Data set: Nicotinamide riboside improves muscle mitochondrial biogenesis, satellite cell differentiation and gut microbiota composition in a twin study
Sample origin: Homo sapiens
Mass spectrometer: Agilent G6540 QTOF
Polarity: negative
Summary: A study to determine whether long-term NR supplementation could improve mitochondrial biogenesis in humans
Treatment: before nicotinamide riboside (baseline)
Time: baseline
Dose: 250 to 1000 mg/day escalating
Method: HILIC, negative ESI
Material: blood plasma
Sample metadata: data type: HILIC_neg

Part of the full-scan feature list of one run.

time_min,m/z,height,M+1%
12.07,236.981,1.2e3,-
12.09,566.995,1.2e3,-
12.11,554.998,1.3e3,-
12.11,423.001,1.2e3,-
12.11,508.993,1.2e3,-
12.13,452.999,1.4e3,-
12.14,540.995,1.4e3,-
12.15,490.992,1.3e3,-
12.15,426.986,1.2e3,-
12.16,356.998,1.6e3,-
12.17,386.993,1.2e3,-
12.18,424.990,1.3e3,-
12.18,422.994,1.2e3,-
12.19,592.996,1.4e3,-
12.20,314.991,1.8e3,-
12.20,226.996,1.3e3,-
12.20,362.994,1.2e3,-
12.22,426.994,1.3e3,-
12.22,725.001,1.2e3,-
12.22,405.000,1.2e3,-
12.22,562.999,1.2e3,-
12.26,354.991,1.3e3,-
12.26,356.992,1.2e3,-
12.28,514.999,1.3e3,-
12.28,392.992,1.2e3,-
12.30,709.007,1.3e3,-
12.30,473.003,1.3e3,-
12.30,504.997,1.2e3,-
12.31,580.996,1.2e3,-
12.32,372.996,1.4e3,-
12.34,370.994,1.2e3,-
12.34,426.989,1.2e3,-
12.35,314.989,1.2e3,-
12.35,622.999,1.2e3,-
12.37,336.989,1.6e3,-
12.37,462.999,1.2e3,-
12.40,665.006,1.3e3,-
12.40,294.989,1.2e3,-
